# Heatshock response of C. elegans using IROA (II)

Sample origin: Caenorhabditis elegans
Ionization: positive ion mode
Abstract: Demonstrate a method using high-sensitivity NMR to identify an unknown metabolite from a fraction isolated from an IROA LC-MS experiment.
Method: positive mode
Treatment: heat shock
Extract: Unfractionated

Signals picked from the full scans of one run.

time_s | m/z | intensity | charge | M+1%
71 | 207.1147 | 3.0e6 | - | -
71 | 244.0698 | 3.0e6 | - | -
71 | 145.1084 | 2.7e6 | - | -
71 | 107.0806 | 2.2e6 | - | -
71 | 243.0666 | 1.6e6 | - | -
71 | 82.0520 | 1.5e6 | - | -
71 | 226.0890 | 1.4e6 | - | -
71 | 237.0466 | 1.3e6 | - | -
71 | 112.0779 | 1.2e6 | - | -
71 | 150.1252 | 1.0e6 | - | -
71 | 403.1944 | 8.6e5 | - | -
71 | 242.0631 | 8.6e5 | - | -
71 | 126.0662 | 8.3e5 | - | -
71 | 160.0901 | 6.4e5 | - | -
71 | 206.3496 | 6.2e5 | - | -
72 | 120.0841 | 8.6e6 | - | -
72 | 220.0692 | 7.9e6 | - | -
72 | 188.1037 | 7.7e6 | - | -
72 | 114.0847 | 7.0e6 | - | -
72 | 228.0959 | 6.5e6 | - | -
72 | 157.0108 | 6.3e6 | - | -
72 | 187.1002 | 5.9e6 | - | -
72 | 159.1053 | 5.8e6 | - | -
72 | 111.0746 | 5.5e6 | - | -
72 | 236.0429 | 3.8e6 | - | -
72 | 181.0799 | 3.8e6 | - | -
72 | 227.0925 | 3.7e6 | - | -
72 | 221.0725 | 3.5e6 | 1 | 19
72 | 158.1020 | 3.5e6 | - | -
72 | 161.0241 | 3.1e6 | - | -
72 | 153.0852 | 3.0e6 | - | -
72 | 160.0208 | 2.2e6 | - | -
72 | 186.0967 | 2.2e6 | - | -
72 | 346.1005 | 1.9e6 | - | -
72 | 326.9830 | 1.9e6 | - | -
72 | 158.0141 | 1.6e6 | - | -
72 | 86.0655 | 1.5e6 | - | -
72 | 219.1744 | 1.3e6 | - | -
72 | 157.0987 | 1.2e6 | - | -
72 | 185.0919 | 1.2e6 | - | -
72 | 95.0598 | 8.9e5 | - | -
72 | 159.0175 | 8.9e5 | - | -
72 | 154.0886 | 8.6e5 | - | -
72 | 81.0442 | 8.4e5 | - | -
72 | 311.0103 | 7.8e5 | - | -
72 | 198.3097 | 7.6e5 | - | -
72 | 138.0662 | 6.8e5 | - | -
72 | 113.0813 | 6.6e5 | - | -
72 | 158.0835 | 6.5e5 | - | -
73 | 134.0812 | 7.7e6 | 1 | 17
73 | 138.0946 | 5.3e6 | - | -
73 | 134.1367 | 5.0e6 | - | -
73 | 192.0325 | 3.9e6 | - | -
73 | 115.0947 | 3.2e6 | - | -
73 | 140.1568 | 3.2e6 | - | -
73 | 117.1015 | 2.6e6 | - | -
73 | 336.0671 | 2.3e6 | - | -
73 | 345.0972 | 2.1e6 | - | -
73 | 193.0361 | 2.0e6 | - | -
73 | 324.0588 | 1.6e6 | - | -
73 | 101.0598 | 1.5e6 | - | -
73 | 344.0939 | 1.3e6 | - | -
73 | 233.9880 | 1.1e6 | - | -
73 | 210.1261 | 1.1e6 | - | -
73 | 323.9729 | 1.1e6 | - | -
73 | 146.0271 | 7.9e5 | - | -
73 | 333.0893 | 7.8e5 | - | -
73 | 192.1156 | 6.5e5 | - | -
73 | 190.9864 | 5.8e5 | - | -
73 | 192.1892 | 5.8e5 | - | -
73 | 343.0905 | 5.4e5 | - | -
73 | 237.9636 | 5.3e5 | - | -
74 | 114.0914 | 9.0e6 | - | -
74 | 92.0617 | 7.5e6 | - | -
74 | 123.0553 | 6.7e6 | - | -
74 | 195.0428 | 5.6e6 | - | -
74 | 118.1047 | 5.6e6 | - | -
74 | 116.0981 | 4.0e6 | - | -
74 | 129.0755 | 3.9e6 | - | -
74 | 335.0636 | 3.0e6 | - | -
74 | 120.1114 | 2.8e6 | - | -
74 | 119.1081 | 2.1e6 | - | -
74 | 194.0395 | 2.0e6 | - | -
74 | 124.0587 | 2.0e6 | - | -
74 | 196.0460 | 1.5e6 | - | -
74 | 197.0495 | 1.5e6 | - | -
74 | 149.0371 | 7.7e5 | - | -
74 | 148.0337 | 7.4e5 | - | -
74 | 127.0866 | 7.0e5 | - | -
74 | 112.0505 | 6.7e5 | - | -
76 | 240.1478 | 6.2e6 | - | -
76 | 234.1278 | 5.8e6 | 1 | 20
76 | 188.1758 | 5.1e6 | - | -
76 | 239.1446 | 2.9e6 | - | -
76 | 152.0562 | 1.8e6 | - | -
76 | 148.0427 | 1.7e6 | - | -
76 | 278.1233 | 1.5e6 | - | -
76 | 283.1402 | 1.4e6 | - | -
76 | 277.0894 | 1.3e6 | - | -
76 | 284.1435 | 1.3e6 | - | -
76 | 191.1946 | 1.2e6 | - | -
76 | 272.1339 | 1.2e6 | - | -
76 | 198.2181 | 1.1e6 | - | -
76 | 249.1082 | 1.1e6 | - | -
76 | 193.2015 | 1.0e6 | - | -
76 | 160.0968 | 9.9e5 | - | -
76 | 255.1072 | 9.2e5 | - | -
76 | 230.9781 | 8.9e5 | - | -
76 | 238.9668 | 8.6e5 | - | -
76 | 238.1412 | 8.4e5 | - | -
76 | 155.1179 | 6.9e5 | - | -
76 | 185.6302 | 6.4e5 | - | -
76 | 200.2248 | 6.2e5 | - | -
76 | 206.9585 | 5.9e5 | - | -
76 | 285.1160 | 5.8e5 | - | -
76 | 98.0601 | 5.6e5 | - | -
77 | 106.0500 | 3.6e6 | - | -
77 | 109.0600 | 2.6e6 | - | -
77 | 219.0976 | 2.4e6 | - | -
77 | 170.0424 | 1.9e6 | - | -
77 | 234.9535 | 1.3e6 | - | -
77 | 218.9809 | 9.6e5 | - | -
77 | 237.1450 | 9.0e5 | - | -
77 | 222.9943 | 5.7e5 | - | -
78 | 143.0816 | 3.9e6 | - | -
78 | 144.0849 | 3.5e6 | - | -
78 | 148.0984 | 3.2e6 | - | -
78 | 130.1057 | 2.7e6 | - | -
78 | 159.1128 | 2.6e6 | - | -
78 | 132.1101 | 2.4e6 | - | -
78 | 149.1018 | 1.8e6 | - | -
78 | 161.1196 | 1.6e6 | - | -
78 | 227.1243 | 1.3e6 | - | -
78 | 147.0950 | 1.2e6 | - | -
78 | 145.0883 | 8.9e5 | - | -
79 | 129.1023 | 8.5e6 | - | -
79 | 135.1224 | 6.3e6 | 1 | 9
79 | 196.0718 | 4.9e6 | - | -
79 | 204.0988 | 3.1e6 | - | -
79 | 134.1190 | 2.0e6 | - | -
79 | 203.0952 | 1.9e6 | - | -
79 | 203.1139 | 1.9e6 | - | -
79 | 197.0752 | 1.8e6 | - | -
79 | 153.1249 | 1.6e6 | - | -
79 | 131.1038 | 1.2e6 | - | -
79 | 209.1339 | 1.2e6 | - | -
79 | 89.0976 | 1.0e6 | - | -
79 | 203.0526 | 7.8e5 | - | -
79 | 155.1374 | 5.8e5 | - | -
80 | 174.0874 | 3.0e6 | - | -
80 | 148.1081 | 2.7e6 | - | -
80 | 119.0719 | 1.7e6 | - | -
80 | 180.1075 | 1.5e6 | - | -
80 | 175.0905 | 1.1e6 | - | -
80 | 150.1206 | 9.8e5 | - | -
80 | 176.0999 | 9.2e5 | - | -
80 | 189.9798 | 7.9e5 | - | -
80 | 149.1114 | 7.4e5 | - | -
80 | 147.1035 | 6.5e5 | - | -
80 | 209.0727 | 6.1e5 | - | -
80 | 149.1144 | 6.0e5 | - | -
81 | 134.0908 | 7.8e6 | - | -
81 | 123.1067 | 2.4e6 | - | -
81 | 118.0819 | 2.0e6 | - | -
81 | 274.2229 | 1.6e6 | - | -
81 | 271.2129 | 1.3e6 | - | -
81 | 278.2365 | 1.3e6 | - | -
81 | 226.1106 | 1.2e6 | - | -
81 | 123.0970 | 1.2e6 | - | -
81 | 281.2464 | 1.1e6 | - | -
81 | 169.1084 | 1.0e6 | - | -
81 | 123.1381 | 8.9e5 | - | -
81 | 147.0844 | 8.4e5 | - | -
81 | 166.0983 | 7.8e5 | - | -
81 | 122.1034 | 7.8e5 | - | -
81 | 148.0790 | 6.5e5 | - | -
82 | 277.1030 | 3.4e6 | - | -
82 | 166.0896 | 3.3e6 | - | -
82 | 145.0851 | 2.8e6 | - | -
82 | 165.0950 | 2.8e6 | - | -
82 | 282.1198 | 2.7e6 | 1 | 27
82 | 163.0794 | 2.4e6 | - | -
82 | 144.0656 | 2.3e6 | - | -
82 | 101.0032 | 2.2e6 | - | -
82 | 170.1117 | 1.9e6 | - | -
82 | 278.1064 | 1.6e6 | - | -
82 | 222.0971 | 1.6e6 | - | -
82 | 165.0862 | 1.6e6 | - | -
82 | 281.1165 | 1.3e6 | - | -
82 | 218.0111 | 1.3e6 | - | -
82 | 149.0824 | 1.3e6 | - | -
82 | 134.1110 | 1.2e6 | - | -
82 | 286.1332 | 1.2e6 | - | -
82 | 287.1366 | 1.1e6 | - | -
82 | 144.0817 | 1.0e6 | - | -
82 | 277.2331 | 8.1e5 | - | -
82 | 225.1072 | 7.8e5 | - | -
82 | 141.0717 | 7.6e5 | - | -
82 | 247.1288 | 7.4e5 | - | -
82 | 207.0555 | 6.5e5 | - | -
82 | 145.0690 | 6.4e5 | - | -
82 | 280.1133 | 6.0e5 | - | -
82 | 202.0387 | 5.6e5 | - | -
83 | 223.0884 | 7.4e6 | - | -
83 | 222.0851 | 5.9e6 | - | -
83 | 229.1183 | 4.9e6 | - | -
83 | 218.0717 | 4.3e6 | - | -
83 | 140.0683 | 3.3e6 | - | -
83 | 74.0875 | 3.0e6 | - | -
83 | 239.1518 | 3.0e6 | - | -
83 | 221.0817 | 2.8e6 | - | -
83 | 325.0431 | 2.7e6 | - | -
83 | 230.1215 | 2.5e6 | 1 | 27
83 | 233.0422 | 2.0e6 | - | -
83 | 238.1484 | 1.9e6 | - | -
83 | 120.0907 | 1.7e6 | - | -
83 | 220.0783 | 1.7e6 | - | -
83 | 124.1001 | 1.6e6 | - | -
83 | 223.0278 | 1.4e6 | - | -
83 | 185.1035 | 1.3e6 | - | -
83 | 333.0699 | 9.7e5 | - | -
83 | 156.0422 | 8.2e5 | - | -
83 | 164.0830 | 6.7e5 | - | -
83 | 163.0601 | 6.6e5 | - | -
83 | 144.1020 | 6.3e5 | - | -
83 | 168.0768 | 6.2e5 | - | -
83 | 293.2337 | 6.0e5 | - | -
83 | 247.1764 | 5.5e5 | - | -
84 | 220.1298 | 7.8e6 | - | -
84 | 213.1062 | 5.3e6 | - | -
84 | 218.1331 | 5.0e6 | - | -
84 | 217.1297 | 4.0e6 | - | -
84 | 265.0853 | 3.3e6 | - | -
84 | 213.1162 | 3.1e6 | - | -
84 | 274.1155 | 2.6e6 | - | -
84 | 219.1265 | 2.6e6 | - | -
84 | 273.1121 | 2.2e6 | - | -
84 | 216.1264 | 2.0e6 | - | -
84 | 180.0867 | 1.8e6 | - | -
84 | 266.0886 | 1.6e6 | - | -
84 | 295.0111 | 1.5e6 | - | -
84 | 272.1087 | 1.4e6 | - | -
84 | 215.1231 | 1.1e6 | - | -
84 | 334.0734 | 1.1e6 | - | -
84 | 326.0465 | 1.1e6 | - | -
84 | 186.1068 | 1.0e6 | - | -
84 | 97.0285 | 8.7e5 | - | -
84 | 199.0951 | 7.3e5 | - | -
84 | 146.0529 | 6.7e5 | - | -
84 | 271.1055 | 6.3e5 | - | -
84 | 89.0419 | 6.2e5 | - | -
85 | 179.0986 | 8.3e6 | - | -
85 | 178.0953 | 6.2e6 | - | -
85 | 174.0819 | 5.4e6 | - | -
85 | 116.0788 | 4.0e6 | - | -
85 | 151.0965 | 3.7e6 | - | -
85 | 177.0919 | 2.9e6 | - | -
85 | 123.1154 | 2.2e6 | - | -
85 | 123.0923 | 2.0e6 | - | -
85 | 157.1167 | 1.8e6 | - | -
85 | 176.0886 | 1.7e6 | - | -
85 | 123.1117 | 1.6e6 | - | -
85 | 251.0213 | 1.4e6 | - | -
85 | 118.0949 | 1.4e6 | - | -
85 | 139.1061 | 1.2e6 | - | -
85 | 123.1201 | 1.2e6 | - | -
85 | 102.1019 | 5.4e5 | - | -
85 | 149.1189 | 5.4e5 | - | -
85 | 235.0490 | 5.3e5 | - | -
86 | 224.1143 | 8.6e6 | - | -
86 | 222.1076 | 7.1e6 | - | -
86 | 220.1009 | 6.1e6 | - | -
86 | 223.1110 | 5.7e6 | - | -
86 | 221.1043 | 3.4e6 | - | -
86 | 225.1176 | 3.2e6 | - | -
86 | 227.1243 | 3.2e6 | - | -
86 | 226.1211 | 3.0e6 | - | -
86 | 156.1133 | 1.2e6 | - | -
86 | 97.0649 | 1.2e6 | - | -
86 | 313.1337 | 1.1e6 | - | -
86 | 76.0394 | 1.1e6 | - | -
86 | 246.1448 | 1.1e6 | - | -
86 | 78.0461 | 8.7e5 | - | -
86 | 160.1333 | 8.6e5 | - | -
86 | 100.0394 | 7.6e5 | - | -
86 | 180.1156 | 7.5e5 | - | -
86 | 140.0319 | 6.9e5 | - | -
87 | 131.0897 | 5.5e6 | - | -
87 | 133.0609 | 5.1e6 | - | -
87 | 115.0503 | 4.7e6 | - | -
87 | 155.0427 | 4.4e6 | - | -
87 | 137.0743 | 3.9e6 | - | -
87 | 135.1030 | 3.5e6 | - | -
87 | 119.0637 | 2.8e6 | - | -
87 | 159.0562 | 2.6e6 | - | -
87 | 312.1301 | 1.8e6 | - | -
87 | 236.1125 | 1.4e6 | - | -
87 | 242.1329 | 1.3e6 | - | -
87 | 183.0741 | 1.1e6 | - | -
87 | 118.0604 | 1.0e6 | - | -
87 | 241.1293 | 1.0e6 | - | -
87 | 330.1489 | 9.4e5 | - | -
87 | 189.0946 | 9.2e5 | - | -
87 | 116.0537 | 9.1e5 | - | -
87 | 134.0996 | 8.7e5 | - | -
91 | 182.9853 | 4.0e6 | 1 | 5
91 | 104.0706 | 3.9e6 | - | -
91 | 108.0841 | 2.4e6 | - | -
91 | 106.0774 | 1.5e6 | - | -
91 | 202.0161 | 1.3e6 | - | -
91 | 107.0807 | 1.2e6 | - | -
91 | 105.0740 | 9.0e5 | - | -
91 | 126.0526 | 8.4e5 | - | -
92 | 130.0595 | 8.5e6 | - | -
92 | 151.0808 | 8.4e6 | 1 | 16
92 | 174.9915 | 6.5e6 | 1 | 15
92 | 136.9533 | 6.0e6 | - | -
92 | 125.0427 | 4.9e6 | 1 | 14
92 | 129.0562 | 3.0e6 | - | -
92 | 190.9638 | 2.4e6 | - | -
92 | 178.0015 | 2.1e6 | - | -
92 | 154.0909 | 1.9e6 | - | -
92 | 233.9822 | 1.7e6 | - | -
92 | 153.0139 | 1.6e6 | - | -
92 | 134.0812 | 1.3e6 | - | -
92 | 236.9922 | 1.2e6 | - | -
92 | 135.0030 | 1.2e6 | - | -
92 | 193.9739 | 9.9e5 | - | -
92 | 196.0122 | 6.5e5 | - | -
92 | 207.9665 | 6.2e5 | - | -
92 | 128.0528 | 6.0e5 | - | -
92 | 212.9457 | 5.9e5 | - | -
92 | 103.5205 | 5.8e5 | - | -
92 | 138.0131 | 5.3e5 | - | -
93 | 192.1595 | 2.6e6 | - | -
93 | 88.0394 | 9.0e5 | - | -
94 | 194.1403 | 4.6e6 | - | -
94 | 211.1054 | 3.4e6 | - | -
94 | 192.1423 | 3.1e6 | - | -
94 | 219.1322 | 2.3e6 | - | -
94 | 198.1625 | 2.1e6 | - | -
94 | 194.1491 | 2.1e6 | - | -
94 | 114.0986 | 1.5e6 | - | -
94 | 193.1459 | 1.5e6 | - | -
94 | 212.1086 | 1.3e6 | - | -
94 | 218.1287 | 1.2e6 | - | -
94 | 200.1690 | 1.1e6 | - | -
94 | 227.0792 | 1.1e6 | - | -
94 | 128.9508 | 1.1e6 | - | -
94 | 199.1658 | 8.3e5 | - | -
94 | 217.1254 | 7.8e5 | - | -
94 | 235.1062 | 6.9e5 | - | -
94 | 213.1120 | 6.5e5 | - | -
95 | 133.1134 | 5.5e6 | - | -
95 | 136.1235 | 4.8e6 | - | -
95 | 119.1164 | 2.4e6 | - | -
95 | 193.0021 | 2.0e6 | - | -
95 | 126.0914 | 1.6e6 | - | -
95 | 176.9983 | 8.7e5 | - | -
95 | 90.9478 | 6.8e5 | - | -
95 | 127.0948 | 6.2e5 | - | -
96 | 117.1038 | 8.3e6 | 1 | 14
96 | 136.1207 | 7.3e6 | - | -
96 | 118.9427 | 7.0e6 | - | -
96 | 70.0653 | 4.2e6 | - | -
96 | 74.0786 | 4.0e6 | - | -
96 | 113.0904 | 3.1e6 | - | -
96 | 116.1004 | 2.6e6 | - | -
96 | 133.0875 | 2.4e6 | - | -
96 | 247.1766 | 2.1e6 | - | -
96 | 113.0933 | 2.1e6 | - | -
96 | 160.9896 | 1.8e6 | - | -
96 | 252.1932 | 1.7e6 | - | -
96 | 164.9482 | 1.2e6 | - | -
96 | 71.0686 | 9.5e5 | - | -
96 | 73.0753 | 8.8e5 | - | -
96 | 204.0867 | 7.6e5 | - | -
98 | 392.0967 | 3.2e6 | - | -
98 | 393.1000 | 2.2e6 | 1 | 25
98 | 181.0634 | 2.0e6 | - | -
98 | 403.1336 | 1.9e6 | - | -
98 | 404.1371 | 1.5e6 | - | -
98 | 402.1303 | 1.0e6 | - | -
98 | 157.9739 | 9.3e5 | - | -
98 | 291.1937 | 8.2e5 | - | -
98 | 289.1870 | 7.8e5 | - | -
98 | 296.2106 | 6.5e5 | - | -
98 | 401.1270 | 6.3e5 | - | -
98 | 142.9591 | 6.0e5 | - | -
98 | 298.2172 | 5.7e5 | - | -
99 | 151.1093 | 5.6e6 | - | -
99 | 147.0958 | 2.6e6 | - | -
99 | 159.1128 | 2.3e6 | - | -
99 | 162.1229 | 1.7e6 | - | -
99 | 150.1060 | 1.7e6 | - | -
99 | 186.9811 | 9.5e5 | - | -
99 | 146.9376 | 7.0e5 | - | -
99 | 158.9722 | 5.3e5 | - | -
100 | 117.0480 | 4.6e6 | - | -
100 | 114.0380 | 1.6e6 | - | -
